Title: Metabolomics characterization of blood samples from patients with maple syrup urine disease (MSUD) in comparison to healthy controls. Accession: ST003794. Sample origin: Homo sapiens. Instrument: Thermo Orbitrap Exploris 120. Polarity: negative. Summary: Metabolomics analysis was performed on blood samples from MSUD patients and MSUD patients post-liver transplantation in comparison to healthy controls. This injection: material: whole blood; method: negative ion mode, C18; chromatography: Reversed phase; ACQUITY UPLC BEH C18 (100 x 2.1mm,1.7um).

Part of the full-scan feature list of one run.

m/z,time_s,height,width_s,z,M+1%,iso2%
122.024,61,4.2e5,10,-,-,-
301.021,61,3.0e5,8,-,-,-
341.039,62,3.7e6,4,-,-,-
132.945,62,3.5e6,5,-,-,-
311.049,62,3.8e5,12,-,-,-
200.056,62,6.7e5,8,-,-,-
152.034,62,4.5e5,10,-,-,-
236.978,62,4.1e5,7,-,-,-
314.905,62,3.6e5,7,-,-,-
111.019,62,3.8e6,6,-,-,-
342.044,62,3.3e6,6,-,-,-
110.024,62,3.1e6,5,1,7,-
73.028,62,6.9e5,8,-,-,-
462.003,62,3.4e5,7,-,-,-
284.041,62,3.3e5,4,-,-,-
336.887,62,3.2e5,11,-,-,-
132.029,63,2.6e6,5,-,-,-
415.976,63,2.8e5,8,-,-,-
240.051,63,1.5e6,5,1,11,-
358.018,63,1.2e6,5,1,12,-
440.021,63,4.3e5,4,-,-,-
199.072,63,3.3e5,8,-,-,-
302.051,63,3.3e6,5,-,-,-
135.894,63,6.4e5,7,-,-,-
400.003,63,3.9e5,8,-,-,-
343.047,63,3.8e5,4,-,-,-
313.955,63,2.9e5,6,-,-,-
207.836,64,5.9e5,7,-,-,-
295.984,64,3.2e5,11,-,-,-
136.891,64,1.6e6,7,-,-,-
253.999,64,1.2e6,10,-,-,-
285.073,64,8.8e5,5,1,14,-
300.025,64,8.3e5,8,-,-,-
217.083,64,5.1e5,4,-,-,-
255.996,64,4.2e5,6,-,-,-
315.999,64,4.1e5,6,-,-,-
238.025,64,2.1e6,12,1,12,34
321.049,64,7.1e5,4,-,-,-
325.065,64,5.0e5,6,-,-,-
216.043,64,4.5e5,4,-,-,-
288.120,64,3.0e5,6,-,-,-
218.066,64,3.0e5,6,-,-,-
245.114,64,2.9e5,5,-,-,-
303.083,65,2.2e6,5,1,12,-
311.958,65,4.6e5,7,-,-,-
231.098,65,4.1e5,12,-,-,-
246.109,65,3.3e5,4,-,-,-
153.868,65,1.3e6,8,-,-,-
154.915,65,2.8e5,14,-,-,-
132.029,65,2.2e6,6,-,-,-
195.810,65,1.9e6,7,-,-,-
199.804,65,1.0e6,7,-,-,-
96.987,65,7.9e5,1,-,-,-
147.048,65,3.2e5,8,-,-,-
213.889,65,3.1e5,8,-,-,-
188.009,65,2.9e5,6,-,-,-
190.892,65,2.8e5,8,-,-,-
197.807,66,2.2e6,7,-,-,-
155.865,66,8.3e5,8,-,-,-
205.839,66,4.6e5,9,-,-,-
200.921,66,3.2e5,12,-,-,-
292.926,66,3.2e5,6,-,-,-
170.832,66,4.8e5,5,-,-,-
112.895,66,3.7e5,27,-,-,-
164.835,66,1.8e6,7,-,-,-
89.008,66,1.1e6,2,-,-,-
90.986,66,6.3e5,2,-,-,-
89.020,66,3.5e5,5,-,-,-
284.775,66,3.0e5,17,-,-,-
157.862,67,5.8e5,9,-,-,-
168.835,67,3.3e5,6,-,-,-
159.859,67,3.1e5,10,-,-,-
158.846,67,4.1e5,5,-,-,-
290.929,67,3.3e5,7,-,-,-
231.135,67,2.9e5,8,-,-,-
108.901,68,3.2e6,11,-,-,-
224.010,68,4.2e5,11,-,-,-
121.943,69,2.9e5,13,-,-,-
89.020,69,3.7e5,3,-,-,-
226.007,70,3.3e5,12,-,-,-
132.945,70,2.0e6,1,-,-,-
236.036,70,3.0e5,9,-,-,-
119.946,70,8.5e5,17,-,-,-
96.950,70,4.6e5,4,-,-,-
108.901,71,2.9e6,8,-,-,-
333.094,71,1.4e6,8,-,-,-
234.039,71,5.3e5,10,-,-,-
188.045,72,5.8e5,6,-,-,-
172.985,72,4.1e5,12,-,-,-
198.074,72,9.3e5,6,-,-,-
128.959,72,1.4e6,7,-,-,-
80.974,73,2.5e6,3,-,-,-
242.101,73,7.5e5,4,1,16,-
180.972,73,3.5e5,10,-,-,-
89.039,73,1.0e6,2,-,-,-
104.034,73,7.8e5,2,-,-,-
120.927,73,4.4e5,14,-,-,-
170.943,73,3.0e5,11,-,-,-
201.038,74,3.1e6,6,1,8,-
157.011,74,2.8e6,9,-,-,-
